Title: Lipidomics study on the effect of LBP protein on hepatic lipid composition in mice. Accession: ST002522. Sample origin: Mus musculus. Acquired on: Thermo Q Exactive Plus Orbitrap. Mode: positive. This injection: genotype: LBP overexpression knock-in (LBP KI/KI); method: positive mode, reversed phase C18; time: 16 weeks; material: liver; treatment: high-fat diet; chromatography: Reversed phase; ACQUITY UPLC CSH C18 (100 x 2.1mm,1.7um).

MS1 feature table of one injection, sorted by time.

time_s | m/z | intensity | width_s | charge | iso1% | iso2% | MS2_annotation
1030 | 978.8521 | 6.7e6 | 5 | 1 | 66 | - | C63H108O6 [M+NH4]+
1030 | 998.9153 | 4.3e6 | 6 | 1 | 73 | - |
1030 | 232.2055 | 2.9e6 | 6 | - | - | - |
1030 | 1788.6076 | 2.6e6 | 5 | - | - | - |
1031 | 954.8519 | 4.4e7 | 8 | 1 | 70 | - | TG 58:5, C61H108O6 [M+NH4]+
1031 | 933.7914 | 1.5e7 | 5 | 1 | 71 | 25 |
1031 | 980.8672 | 1.2e7 | 8 | 1 | 69 | 38 | TG 60:6, C63H110O6 [M+NH4]+
1033 | 890.8204 | 3.1e8 | 4 | 1 | 64 | 22 | TG 53:2, C56H104O6 [M+NH4]+
1033 | 864.8050 | 1.2e8 | 6 | 1 | 61 | 19 | TG 51:1, C54H102O6 [M+NH4]+
1033 | 916.8361 | 6.1e7 | 6 | 1 | 71 | - | TG 55:3, C58H106O6 [M+NH4]+
1033 | 895.7760 | 2.1e7 | 6 | 1 | 69 | 21 |
1033 | 942.8524 | 5.1e6 | 8 | 1 | 79 | - | TG 57:4, C60H108O6 [M+NH4]+
1033 | 944.8661 | 4.9e6 | 8 | - | - | - |
1033 | 959.8067 | 4.3e6 | 9 | 1 | 69 | - |
1033 | 921.7926 | 4.2e6 | 7 | 1 | 89 | 35 |
1033 | 222.7018 | 3.5e6 | 4 | - | - | - |
1033 | 591.5381 | 2.6e6 | 4 | - | - | - |
1034 | 838.7894 | 2.9e7 | 5 | 1 | 60 | 16 | TG 49:0, C52H100O6 [M+NH4]+
1034 | 869.7610 | 9.9e6 | 6 | 1 | 56 | 21 |
1038 | 935.8068 | 2.9e7 | 6 | 1 | 68 | 21 |
1038 | 888.8783 | 7.8e6 | 5 | 1 | 63 | - |
1039 | 930.8514 | 6.5e8 | 6 | 1 | 68 | 28 |
1039 | 369.3529 | 5.0e7 | 5 | 1 | 30 | - |
1039 | 909.7912 | 4.3e7 | 6 | 1 | 61 | 20 |
1039 | 1014.9475 | 1.7e7 | 5 | 1 | 67 | 24 |
1039 | 1000.9320 | 1.7e7 | 5 | 1 | 79 | 28 |
1039 | 631.5691 | 9.9e6 | 6 | 1 | 45 | - |
1039 | 232.7091 | 7.1e6 | 6 | - | - | - |
1039 | 232.9600 | 4.7e6 | 6 | - | - | - |
1039 | 232.7165 | 3.9e6 | 8 | - | - | - |
1039 | 232.9671 | 2.7e6 | 6 | - | - | - |
1040 | 904.8362 | 2.0e9 | 4 | 1 | 63 | 23 | TG 54:2, C57H106O6 [M+NH4]+
1040 | 974.9153 | 5.4e7 | 4 | 1 | 66 | 25 |
1040 | 988.9308 | 5.2e7 | 4 | 1 | 75 | 28 |
1040 | 956.8670 | 3.2e7 | 8 | 1 | 76 | - | TG 58:4, C61H110O6 [M+NH4]+
1040 | 605.5532 | 2.1e7 | 6 | 1 | 38 | 8 |
1040 | 226.2054 | 2.1e7 | 6 | 2 | 22 | - |
1040 | 577.5212 | 1.4e7 | 6 | 1 | 54 | - | C37H69O4+
1040 | 226.2125 | 1.4e7 | 4 | 2 | 20 | - |
1040 | 226.4561 | 1.3e7 | 6 | - | - | - |
1040 | 226.4633 | 8.3e6 | 4 | - | - | - |
1040 | 1791.6366 | 6.6e6 | 4 | 1 | 111 | - |
1040 | 603.5373 | 6.2e6 | 6 | 1 | 35 | - | C39H72O5 [M+H-H2O]+
1040 | 1771.5775 | 4.2e6 | 7 | 1 | 48 | - |
1040 | 905.7549 | 3.0e6 | 9 | - | - | - |
1041 | 878.8204 | 1.4e9 | 4 | 1 | 61 | 20 |
1041 | 948.8990 | 3.7e7 | 4 | 1 | 59 | 23 |
1041 | 962.9143 | 3.5e7 | 6 | 1 | 71 | 25 |
1041 | 1739.6062 | 2.9e7 | 4 | 1 | 119 | 80 |
1041 | 1765.6213 | 2.2e7 | 4 | 1 | 109 | 81 |
1041 | 219.7016 | 1.5e7 | 6 | 2 | 16 | - |
1041 | 883.7756 | 1.2e7 | 9 | 1 | 69 | - | C55H104O6 [M+Na]+
1041 | 219.9524 | 9.8e6 | 4 | - | - | - |
1041 | 219.7085 | 8.2e6 | 4 | - | - | - |
1041 | 219.9592 | 5.0e6 | 4 | - | - | - |
1042 | 852.8049 | 1.1e9 | 5 | 1 | 59 | 18 |
1042 | 922.8835 | 3.5e7 | 5 | 1 | 63 | 22 |
1042 | 936.8985 | 3.3e7 | 6 | 1 | 66 | 22 |
1042 | 579.5371 | 3.1e7 | 6 | 1 | 38 | - |
1042 | 1713.5905 | 2.2e7 | 5 | 1 | 122 | 74 |
1042 | 1687.5746 | 1.8e7 | 5 | 1 | 118 | 62 |
1042 | 551.5056 | 1.3e7 | 5 | 1 | 39 | - |
1042 | 213.1979 | 1.2e7 | 5 | - | - | - |
1042 | 213.2043 | 7.5e6 | 5 | - | - | - |
1042 | 213.4487 | 7.0e6 | 5 | - | - | - |
1042 | 909.8685 | 5.3e6 | 7 | - | - | - |
1042 | 213.4550 | 4.9e6 | 5 | - | - | - |
1042 | 1720.5545 | 3.3e6 | 5 | - | - | - |
1042 | 983.8863 | 2.6e6 | 12 | - | - | - |
1043 | 301.5483 | 3.6e6 | 8 | - | - | - |
1043 | 1744.5605 | 3.6e6 | 6 | 1 | 162 | 89 |
1043 | 1694.5341 | 3.6e6 | 4 | - | - | - |
1043 | 1692.5277 | 3.3e6 | 5 | - | - | - |
1043 | 1718.5431 | 3.2e6 | 5 | - | - | - |
1043 | 853.7311 | 2.6e6 | 10 | - | - | - |
1045 | 857.7597 | 2.0e7 | 6 | 1 | 62 | 20 |
1047 | 918.8521 | 3.4e7 | 6 | 1 | 65 | 27 | TG 55:2, C58H108O6 [M+NH4]+
1047 | 944.8680 | 7.1e6 | 5 | 1 | 77 | - | TG 57:3, C60H110O6 [M+NH4]+
1048 | 892.8364 | 3.7e7 | 5 | 1 | 67 | 27 | TG 53:1, C56H106O6 [M+NH4]+
1048 | 897.7914 | 7.1e6 | 5 | 1 | 68 | 28 |
1048 | 923.8067 | 6.3e6 | 6 | 1 | 72 | 26 |
1049 | 866.8211 | 4.0e7 | 5 | 1 | 61 | 18 |
1049 | 871.7765 | 8.0e6 | 5 | 1 | 74 | 27 |
1049 | 881.7610 | 4.5e6 | 24 | 1 | 66 | - | C55H102O6 [M+Na]+
1052 | 963.8389 | 8.3e6 | 5 | 1 | 67 | - |
1053 | 958.8835 | 6.9e7 | 5 | 1 | 71 | 43 | TG 58:3, C61H112O6 [M+NH4]+
1053 | 937.8228 | 2.0e7 | 5 | 1 | 63 | 21 |
1053 | 1016.9636 | 1.0e7 | 5 | 1 | 76 | 26 |
1053 | 1002.9479 | 8.1e6 | 6 | 1 | 73 | 24 |
1053 | 984.8973 | 5.0e6 | 6 | 1 | 76 | - |
1053 | 986.9138 | 4.4e6 | 6 | 1 | 66 | - |
1053 | 233.2135 | 4.2e6 | 6 | - | - | - |
1053 | 233.4643 | 2.8e6 | 6 | - | - | - |
1054 | 906.8517 | 4.0e8 | 6 | 1 | 65 | 28 | TG 54:1, C57H108O6 [M+NH4]+
1054 | 932.8677 | 3.0e8 | 5 | 1 | 65 | 27 |
1054 | 911.8071 | 1.3e7 | 5 | 1 | 61 | 26 |
1054 | 990.9474 | 1.1e7 | 6 | 1 | 71 | 25 |
1054 | 976.9314 | 9.5e6 | 5 | 1 | 68 | 27 |
1054 | 226.7093 | 4.3e6 | 6 | 2 | 22 | - |
1054 | 577.5217 | 3.8e6 | 6 | - | - | - | C37H69O4+
1054 | 633.5842 | 3.3e6 | 5 | - | - | - | C41H77O4+
1054 | 226.9601 | 2.7e6 | 5 | - | - | - |
1056 | 880.8363 | 1.3e9 | 5 | 1 | 61 | 20 |
1056 | 964.9303 | 4.4e7 | 5 | 1 | 70 | 20 |
1056 | 950.9147 | 4.2e7 | 5 | 1 | 70 | 24 |
1056 | 1743.6377 | 2.7e7 | 5 | 1 | 131 | 73 |
1056 | 579.5370 | 2.4e7 | 5 | 1 | 44 | 9 | C37H71O4+
1056 | 607.5690 | 1.6e7 | 5 | 1 | 42 | - | C39H75O4+
1056 | 220.2054 | 1.4e7 | 5 | 2 | 20 | - |
1056 | 1769.6536 | 1.3e7 | 5 | 1 | 115 | - |
1056 | 220.2122 | 9.6e6 | 5 | - | - | - |
1056 | 220.4561 | 8.3e6 | 5 | - | - | - |
1056 | 220.4630 | 6.1e6 | 5 | - | - | - |
1056 | 1774.6058 | 4.0e6 | 5 | 1 | 94 | 69 |
1056 | 226.7163 | 2.8e6 | 5 | - | - | - |
1057 | 885.7912 | 3.0e7 | 7 | 1 | 59 | 20 | C55H106NaO6+
1057 | 1748.5895 | 8.4e6 | 6 | 1 | 122 | 70 |
1057 | 301.5492 | 2.8e6 | 4 | - | - | - |
1057 | 901.7655 | 2.7e6 | 6 | 1 | 56 | 23 |
1059 | 824.7737 | 4.3e7 | 5 | 1 | 58 | 17 |
1059 | 829.7293 | 8.7e6 | 6 | 1 | 59 | 17 |
1059 | 946.8835 | 4.5e6 | 8 | 1 | 68 | - |
1059 | 369.3531 | 2.6e6 | 5 | - | - | - | C27H45+
1061 | 920.8679 | 6.2e6 | 8 | 1 | 71 | - | C58H114NO6+
1062 | 894.8525 | 1.3e7 | 5 | 1 | 62 | 22 | C56H112NO6+
1062 | 882.7653 | 2.5e6 | 9 | - | - | - |
1063 | 855.7448 | 3.8e6 | 9 | 1 | 62 | - |
1064 | 986.9161 | 5.1e6 | 7 | 1 | 70 | 49 | TG 60:3, C63H116O6 [M+NH4]+
1066 | 960.8998 | 2.2e7 | 6 | 1 | 67 | 33 | C61H118NO6+
1066 | 883.7758 | 5.1e6 | 166 | 1 | 64 | - | C55H104O6 [M+Na]+
1066 | 965.8556 | 3.6e6 | 5 | 1 | 66 | - |
1067 | 852.8051 | 1.2e8 | 6 | 1 | 58 | 18 |
1067 | 934.8837 | 3.2e7 | 5 | 1 | 70 | - |
1067 | 879.8237 | 2.1e7 | 13 | - | - | - |
1067 | 857.7602 | 1.4e7 | 8 | 1 | 59 | 20 |
1067 | 922.8835 | 6.1e6 | 6 | 1 | 65 | 20 | C58H116NO6+
1067 | 939.8396 | 3.2e6 | 5 | 1 | 73 | 24 |
1067 | 579.5375 | 2.8e6 | 6 | 1 | 41 | - |
1068 | 908.8678 | 1.5e8 | 5 | 1 | 65 | 21 | TG 54:0, C57H110O6 [M+NH4]+
1068 | 913.8231 | 1.7e7 | 5 | 1 | 63 | 22 | C57H110NaO6+
1068 | 992.9629 | 7.4e6 | 5 | 1 | 71 | 24 |
1068 | 978.9473 | 6.7e6 | 5 | 1 | 66 | 17 | C62H124NO6+
1068 | 607.5694 | 3.7e6 | 5 | 1 | 37 | - |
1075 | 880.8356 | 7.0e7 | 7 | 1 | 59 | 19 | TG 52:0, C55H106O6 [M+NH4]+
1075 | 950.9143 | 3.3e6 | 7 | 1 | 69 | 19 |
1076 | 885.7910 | 1.3e7 | 7 | 1 | 60 | 19 | C55H106NaO6+
1076 | 964.9295 | 3.8e6 | 8 | 1 | 68 | 26 |
1079 | 962.9154 | 5.0e6 | 5 | 1 | 62 | - | C61H120NO6+
1106 | 1099.0422 | 3.7e6 | 5 | 1 | 78 | 35 |
1114 | 1127.0734 | 4.9e6 | 6 | 1 | 87 | 42 |
1114 | 1101.0579 | 4.7e6 | 6 | 1 | 82 | 35 |
1140 | 829.7294 | 4.2e6 | 156 | 1 | 57 | - |
1220 | 874.7900 | 6.5e6 | 5 | - | - | - |
1220 | 902.8207 | 3.4e6 | 5 | 1 | 64 | - | TG 54:3, C57H104O6 [M+NH4]+
1232 | 876.8062 | 7.4e6 | 6 | 1 | 57 | - | TG 52:2, C55H102O6 [M+NH4]+
1232 | 874.7913 | 4.8e6 | 6 | 1 | 61 | - |
1238 | 226.9528 | 2.9e6 | 25 | - | - | - |
1242 | 876.8050 | 1.6e7 | 8 | 1 | 57 | 25 | TG 52:2, C55H102O6 [M+NH4]+
1242 | 874.7905 | 1.1e7 | 8 | 1 | 60 | - |
1242 | 881.7603 | 8.4e6 | 6 | 1 | 57 | 22 |
1242 | 879.7457 | 6.3e6 | 6 | 1 | 61 | - |
1242 | 902.8207 | 5.3e6 | 8 | 1 | 66 | - | TG 54:3, C57H104O6 [M+NH4]+
1242 | 897.7344 | 4.4e6 | 6 | 1 | 58 | 26 | C55H102KO6+
1242 | 904.8352 | 4.0e6 | 6 | 1 | 55 | - |
1242 | 895.7195 | 3.7e6 | 6 | 1 | 58 | - |
1242 | 848.7741 | 3.6e6 | 8 | 1 | 59 | - | TG 50:2, C53H98O6 [M+NH4]+
1242 | 900.8052 | 3.3e6 | 8 | 1 | 67 | - |
1242 | 850.7895 | 3.2e6 | 8 | 1 | 47 | - |
1242 | 872.7748 | 3.2e6 | 6 | 1 | 57 | - |
